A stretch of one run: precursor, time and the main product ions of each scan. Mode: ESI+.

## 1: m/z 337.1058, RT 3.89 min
337.1037 100
331.2173 9
330.1569 13
311.8556 8
304.9893 9
295.0537 10
277.2116 9
275.9737 14
275.0671 7
273.0992 5
272.9940 13
195.9364 5
193.0394 7
185.0484 12
183.1159 7
158.9251 8

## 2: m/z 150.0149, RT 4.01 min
150.0110 100
146.0304 15
132.0041 11
128.0215 9
122.0192 14
84.9628 14

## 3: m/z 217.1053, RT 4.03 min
217.1058 100
211.0096 7
194.9353 8
193.0195 12
178.0585 13
177.0109 15
166.9404 9
154.9616 8
123.1197 9
102.9876 8
84.0782 12

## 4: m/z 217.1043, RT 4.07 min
217.1048 100
214.9914 10
212.9508 11
206.0323 10
192.9987 25
190.1382 14
185.0095 11
183.0084 15
177.0076 11
176.9759 17
174.0008 10
173.0212 14
150.0133 12
74.9291 17

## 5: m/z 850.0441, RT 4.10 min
850.0435 40
810.0024 5
809.0025 20
808.0042 100
807.9357 10
675.9775 8
543.9664 5
299.9263 9
254.9682 4
173.0784 6

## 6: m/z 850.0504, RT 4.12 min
850.0381 42
809.0073 11
808.9872 10
807.9993 100
675.9751 9
655.9854 5
563.9747 5
543.9547 13
431.9445 6
411.9557 5
319.9394 6
245.9371 7
227.9250 4

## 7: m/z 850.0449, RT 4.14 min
850.0574 41
808.9968 13
808.0019 100
722.2781 5
675.9815 8
660.0075 4
655.9714 10
584.9752 4
576.6237 4
563.9771 5
543.9562 8
451.9490 4
431.8832 5
245.9566 4
135.0069 7

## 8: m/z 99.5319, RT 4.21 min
96.0083 100
91.0280 46
87.0067 36

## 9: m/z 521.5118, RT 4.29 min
509.7678 13
507.9987 32
507.4934 100
498.9998 52
498.4883 29
461.4681 12
451.9492 16
451.5277 15
437.2165 13
410.8760 11
388.0582 12
386.4457 10
385.9144 13
372.0395 10
366.1090 10
347.9716 10
333.9217 10
328.8188 10
298.9575 10
288.9409 12
228.9305 10
135.9753 13

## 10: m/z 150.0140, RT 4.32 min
150.0136 100
146.0341 11
139.0292 12
138.8735 8
132.0036 11
131.9234 6
131.0059 10
128.0133 22
127.0204 12
119.0006 10
110.0063 11
100.0243 10

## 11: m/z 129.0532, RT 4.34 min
129.0515 100
127.0115 22
98.0255 13
97.0057 8
82.0665 10

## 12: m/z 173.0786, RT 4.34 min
173.0802 100
167.9530 7
155.1099 9
155.0188 11
153.9653 6
151.9357 9
150.9770 10
150.0137 96
146.0718 10
145.0757 12
140.0482 10
138.9908 14
117.1001 9
104.0055 9
90.9074 10
87.0439 14

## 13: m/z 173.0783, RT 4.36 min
173.0769 100
150.0158 44
144.9983 6
132.0042 7
131.9317 5
130.0424 11
125.0504 6
125.0255 5
118.9241 4
116.0106 8
84.9595 8

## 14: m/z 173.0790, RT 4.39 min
173.0778 100
171.0625 6
157.1227 7
157.0056 9
151.0255 9
150.8982 8
150.0127 78
149.9404 14
149.0071 7
139.1136 5
132.0018 21
130.9668 6
130.0442 5
129.1458 6
120.9811 6
74.9703 4

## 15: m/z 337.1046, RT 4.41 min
337.1014 100
335.1681 6
333.9274 5
333.2228 7
331.2129 13
321.1431 9
319.2882 7
317.2697 5
316.9642 5
314.8694 6
313.2136 13
311.9914 5
293.0448 7
290.9342 9
233.0260 7
231.0348 6
205.9467 5
205.7677 9
205.0927 11
204.1327 6
191.0501 5
186.9769 6

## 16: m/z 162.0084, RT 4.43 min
162.0082 64
159.0735 29
151.0374 44
149.0459 31
143.9944 52
140.0604 52
139.9836 100
135.0457 38
134.0015 36
132.9806 28
132.9563 20
131.0578 30
126.9640 28
125.0523 29
120.9770 23
118.0267 37
116.0742 19
102.9702 49
96.9849 27
84.9596 35

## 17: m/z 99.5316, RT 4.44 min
96.0289 12
95.9977 100
90.9496 28
88.0214 62
87.0038 48

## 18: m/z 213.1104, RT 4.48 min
213.1095 100
198.9312 7
198.0219 10
188.9914 10
185.0231 12
182.9974 8
172.9575 6
164.0427 9
162.0091 17
160.9942 7
149.9398 5
143.9919 5
84.9606 26
83.0036 10

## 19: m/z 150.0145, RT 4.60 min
150.0143 100
146.0283 11
140.9509 9
134.9883 9
134.0903 7
131.0726 5
128.0207 7
103.0915 8
98.0587 6
89.0365 9

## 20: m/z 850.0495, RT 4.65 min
850.0488 41
809.0031 30
807.9988 100
695.9894 6
693.9833 5
675.9821 14
656.9600 4
543.9527 12
451.9521 6
441.9990 5
411.9451 4
297.9249 5
266.9445 4
254.9732 4
245.9332 5
212.9162 5

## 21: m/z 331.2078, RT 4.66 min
331.2085 100
329.2383 2
329.1898 11
329.0953 2
328.0102 3
308.9826 2
307.2185 3
286.9814 3
283.0886 3
278.1220 3
275.0804 3
274.9703 3
270.9643 2
261.0358 3
245.0664 2
219.0564 2
217.9073 2
199.0771 2
180.9295 2
154.1308 3
149.0601 9
133.8884 2

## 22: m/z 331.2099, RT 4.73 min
331.2058 100
329.1923 16
327.0070 10
315.0630 6
311.1774 8
311.0479 7
307.2253 7
302.8003 18
302.1406 7
298.0104 7
277.2138 9
263.0784 6
260.0352 8
241.1104 8
225.1369 6
222.9422 10
186.9925 7
179.0350 6
156.9983 9
149.0606 31
94.0705 7
80.9477 7

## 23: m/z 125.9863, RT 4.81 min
120.9752 21
115.0294 33
110.0419 18
109.0266 10
108.0429 10
102.9702 17
84.9609 100

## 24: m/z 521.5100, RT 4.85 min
518.9991 23
516.4968 19
510.0105 13
508.0010 28
507.9570 11
507.5016 100
498.9934 13
498.6665 15
498.5046 41
462.9766 13
454.9503 14
436.9801 10
420.7093 11
417.4580 10
406.9732 11
313.9221 16
300.8914 18
297.8823 10
280.9301 11
247.9447 12
246.9067 13
191.0276 11

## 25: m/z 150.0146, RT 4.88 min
150.0138 100
147.0281 12
137.0515 6
134.0625 14
132.0035 35
131.9765 6
131.0681 9
128.0225 14
127.9879 11
99.0010 10
84.9588 5
80.9498 11

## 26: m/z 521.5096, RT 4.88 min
519.0560 11
515.9752 11
511.0341 13
510.0079 11
507.5477 14
507.4976 100
499.5045 17
498.4962 47
477.0821 11
474.9450 11
469.9733 11
432.9899 11
366.9942 16
352.9710 13
341.9581 14
339.9493 11
339.2264 14
288.0669 14
217.0813 15
179.0659 11
175.9932 10
149.0146 12

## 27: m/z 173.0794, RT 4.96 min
173.0772 100
169.9748 6
167.9540 19
155.1098 7
153.9557 6
151.0196 24
150.0153 60
149.9245 5
149.0595 8
132.0043 26
128.1078 5
90.9508 5

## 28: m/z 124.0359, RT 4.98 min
124.0395 31
113.0357 33
109.0428 100
106.0250 34
97.0266 26
96.0477 30
88.0249 86
84.9599 49

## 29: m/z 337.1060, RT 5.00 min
337.1039 100
331.2365 14
311.0118 11
309.0351 14
303.0416 9
298.9411 15
295.1334 9
289.9491 7
283.0891 7
270.0204 9
263.9025 8
234.9843 10
233.9805 10
222.8568 7
217.0210 14
213.7972 9
201.0500 13
200.9262 11
187.9868 9
180.9969 15
153.0072 13
145.0166 7

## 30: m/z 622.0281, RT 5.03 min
622.0306 100
563.0744 2
558.0108 3
540.0048 11
508.5113 2
487.2521 3
476.0015 2
393.9679 2
349.9623 2
334.9264 2
333.9634 2
318.9390 2
311.9422 2
290.9366 2
289.9323 2
288.9295 3
282.0323 2
267.9407 2
265.9468 2
254.9361 3
245.9396 2
129.1013 2

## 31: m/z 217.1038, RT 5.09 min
217.1049 100
211.0090 10
207.0157 7
195.2036 11
193.0007 19
157.0794 15
144.9987 12
97.9923 10

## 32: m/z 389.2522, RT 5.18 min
389.2524 100
373.0244 3
366.0446 5
360.0100 4
339.0336 3
333.1533 3
318.8895 3
314.9529 6
298.0355 3
294.9911 5
286.0094 4
273.0757 4
254.0022 3
237.0789 4
231.1026 3
228.9684 3
199.0946 4
192.9989 6
181.0479 3
149.0290 7
141.0008 4
113.1311 4

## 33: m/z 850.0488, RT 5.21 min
850.0495 30
809.0077 24
808.5146 6
808.0107 100
675.9877 8
656.9813 5
644.0200 4
411.9453 4
246.9213 4
245.9415 5

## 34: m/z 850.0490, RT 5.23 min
850.0499 49
846.5897 4
809.0002 22
807.9987 100
675.9757 12
563.9662 8
543.9650 6
431.9454 4
245.9399 5

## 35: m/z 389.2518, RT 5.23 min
389.2499 100
387.2349 18
386.9796 4
356.6570 6
353.1288 4
347.1988 5
347.0637 4
339.0002 5
326.9641 4
321.9865 4
320.9754 4
316.9717 4
300.0020 4
299.0069 4
287.9506 5
287.1177 4
270.1397 3
258.0040 5
180.9868 4
177.0053 3
162.9814 3
149.0236 4

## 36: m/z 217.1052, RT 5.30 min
217.1041 100
212.1631 11
211.0047 7
206.0073 8
201.1481 7
195.0196 21
189.9953 11
176.9959 10
175.9151 6
174.9613 9
167.0236 21
165.1331 6
151.9432 7
147.0525 7
141.9653 14
137.9883 11
133.9328 7
97.9914 11

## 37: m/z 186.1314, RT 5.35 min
181.9604 6
181.1265 47
181.0106 7
169.0838 7
165.0078 7
164.1197 29
163.9381 6
163.1137 100
161.9672 6
161.1045 10
160.0260 6
149.9829 7
146.1064 6
145.9666 7
145.1073 23
128.1024 7
127.0948 37
127.0533 8
117.9789 6
100.9913 6
94.0350 9
81.0326 7

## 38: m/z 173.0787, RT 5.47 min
173.0787 100
169.9525 5
167.9488 3
162.0128 7
157.1282 8
151.9217 5
150.0143 71
149.9363 12
149.9114 4
147.0464 7
132.0087 3
131.9269 4
129.0252 4
126.9752 5
113.0972 8
110.9104 5
104.0075 5
99.0458 5
84.9529 4

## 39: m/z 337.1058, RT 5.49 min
331.2063 100
317.1193 49
314.9617 49
311.1792 37
303.0319 37
292.9527 41
287.1302 68
286.8885 42
285.0859 36
278.9832 42
277.1145 42
276.0191 44
269.0060 49
237.0250 37
222.0263 42
220.0776 46
196.9554 44
190.9679 36
165.0119 41
138.0214 36
133.0863 37
117.9629 53

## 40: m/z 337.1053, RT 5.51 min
337.1060 100
335.2594 5
330.9896 5
325.8391 5
301.0011 5
288.9839 11
281.9857 6
278.2195 5
267.0365 5
265.0281 6
248.9923 5
246.9055 5
246.8725 9
244.9984 6
241.9611 5
227.2465 5
222.9455 6
209.9240 5
194.1022 7
187.1864 6
162.0069 6
109.0264 8

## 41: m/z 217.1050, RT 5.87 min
217.1046 100
211.0100 13
207.0125 13
199.0022 9
195.0246 11
193.9759 11
190.9618 13
189.9959 12
184.9537 10
169.9518 12
157.0856 37
152.9719 9
151.9855 16
149.0119 13
133.9267 12
132.9700 20
121.1000 12
80.9460 6

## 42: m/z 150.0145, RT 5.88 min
150.0125 100
147.0295 9
146.0297 13
144.9812 12
140.0323 16
135.1053 6
132.9362 8
132.0028 30
128.0247 42
127.0198 12
122.0143 10
120.0899 8
110.9718 9
87.0425 11

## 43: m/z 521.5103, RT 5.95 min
510.0039 13
508.0131 29
507.4942 100
503.3458 11
498.5140 24
498.4832 31
490.5200 10
462.9823 10
450.0012 15
446.9000 10
419.1983 10
413.1857 10
401.8661 12
399.1178 13
374.9987 16
367.2246 13
340.7842 12
313.8930 12
288.9677 10
276.9099 11
274.9472 12
132.1004 9

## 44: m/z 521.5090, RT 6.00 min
519.0096 23
516.4348 17
509.9994 19
507.9938 38
507.5004 100
507.4501 25
498.9892 15
498.4946 67
492.1994 15
488.1071 19
479.1881 17
451.4913 30
441.1414 16
396.1492 16
396.0524 14
357.3592 22
322.0092 18
296.2643 14
280.1396 14
248.9286 17
175.9920 27
131.9758 19

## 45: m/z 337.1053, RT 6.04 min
337.1044 100
335.2254 21
335.1908 9
331.2104 9
313.2128 12
302.9550 8
296.7973 6
296.0886 6
292.8848 6
277.2122 8
277.0990 5
269.3098 6
244.9239 7
229.9272 9
216.9543 9
210.9371 7
194.9483 6
188.0280 7
183.0272 7
158.8675 6
137.0063 11

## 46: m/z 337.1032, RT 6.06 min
337.1016 100
335.2169 7
335.1831 14
317.1305 6
315.0591 7
315.0099 9
310.2348 10
298.0984 10
286.9129 11
276.9341 9
237.8514 7
227.9364 7
216.9043 6
207.0135 10
206.9521 7
198.9971 11
173.0092 9
171.0328 7
153.1302 7
111.0806 9
106.0731 6
86.1057 6

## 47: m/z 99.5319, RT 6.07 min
97.0291 56
96.0117 52
88.0236 100
88.0034 13
87.0042 28
79.0433 32

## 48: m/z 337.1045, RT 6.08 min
337.1043 100
335.2834 13
335.0841 14
331.2195 15
319.2868 10
315.1132 9
308.8784 9
305.0325 10
297.2018 8
294.9852 11
289.9475 11
280.1167 9
256.9969 8
255.1058 10
249.0166 10
247.0454 8
245.1045 10
226.9707 9
221.9805 9
137.0576 8
111.0391 9
95.0829 10

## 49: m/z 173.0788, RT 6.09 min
173.0779 100
167.9509 13
167.0186 5
158.9853 6
152.1386 5
150.0152 69
148.9770 11
148.0172 6
131.9999 12
131.9763 5
131.9254 6
128.0041 8
125.9847 6
106.9921 6
97.9951 8
80.9928 6

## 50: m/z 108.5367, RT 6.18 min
106.5203 22
98.5125 100
97.5172 33
96.0097 54
95.0138 11
87.0073 14
84.5107 18

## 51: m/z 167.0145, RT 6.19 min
163.0121 9
162.0071 100
151.0958 13
149.1256 10
143.9971 33
133.9671 8
125.9883 26
120.9724 10
111.1187 8
102.9697 37
95.0395 12
84.9600 40

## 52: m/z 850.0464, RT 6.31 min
850.0491 51
809.0074 19
808.0067 100
675.9850 9
299.9247 4

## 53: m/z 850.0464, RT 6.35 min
850.0450 28
809.0014 15
808.9120 7
808.0011 100
695.9996 5
693.9991 5
675.9781 12
655.9810 5
543.9672 9

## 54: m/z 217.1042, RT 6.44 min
217.1013 100
213.0424 19
204.0858 17
202.0213 11
200.8890 7
200.1726 10
199.9924 13
199.1249 11
199.0154 12
198.1234 10
195.0136 7
194.0261 28
193.0084 10
182.9601 10
175.9394 10
167.0287 12

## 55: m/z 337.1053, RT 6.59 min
337.1046 100
335.1823 11
332.2030 8
318.9545 6
312.9613 6
307.2473 6
307.2005 7
303.3017 8
295.0233 7
282.0031 7
267.2698 7
263.0156 8
255.0969 8
248.9055 7
239.0000 9
227.9597 7
222.9252 6
218.0429 9
196.9801 6
193.9137 6
186.9934 8
160.9963 6

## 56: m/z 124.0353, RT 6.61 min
124.0352 100
113.9597 32
100.9345 40

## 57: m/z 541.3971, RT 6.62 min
541.3943 26
525.4995 14
519.0203 15
516.5123 13
510.5120 20
510.2031 14
509.9929 47
507.9838 14
507.5048 93
506.3106 13
501.1632 13
499.0416 16
498.9880 40
498.4902 100
490.4936 14
451.4941 16
395.4881 55
291.2185 25
247.9328 15
193.9978 15
175.1346 49
117.0900 28

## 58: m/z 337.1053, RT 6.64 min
337.1101 100
335.2194 9
331.2166 8
327.8362 7
308.1252 6
295.8945 5
288.9784 4
284.9442 5
277.2016 7
261.0543 7
249.0341 16
243.9600 8
225.1131 11
223.0897 7
217.0541 12
190.9677 5
184.9720 8
178.8696 7
167.0235 10
96.9947 8
87.0452 12

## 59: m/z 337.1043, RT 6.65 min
337.1038 100
335.2144 18
332.8472 9
327.1304 9
319.9743 11
319.2848 9
316.0526 9
310.8725 10
309.0279 10
300.9425 9
300.2237 9
277.2099 11
246.9264 9
238.1039 11
231.0928 9
228.9851 14
161.1327 10
151.1534 11
145.0120 11
125.9394 15
121.0594 12
80.9491 9

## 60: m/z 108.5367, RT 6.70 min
96.0044 100
95.0123 74
92.0289 74
87.0036 60

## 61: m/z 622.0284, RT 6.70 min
622.0262 100
616.2969 2
577.0423 2
540.0048 11
477.9884 4
475.9949 3
405.1540 2
396.9463 2
393.9716 4
391.9749 2
331.9584 4
329.9539 2
289.9450 5
271.9349 2
269.9382 4
247.9255 2
246.9249 5
232.9238 3
231.9086 2
210.9233 2
205.0366 2
185.9505 2

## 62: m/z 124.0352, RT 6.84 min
124.0360 100
110.0364 50
97.0286 24
81.0730 62
78.0346 26

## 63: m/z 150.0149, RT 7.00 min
150.0151 100
146.0360 8
133.0098 7
132.0049 21
131.9269 6
114.9820 7
110.0856 11
80.9494 9

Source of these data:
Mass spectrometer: maXis
Run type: blank
Title: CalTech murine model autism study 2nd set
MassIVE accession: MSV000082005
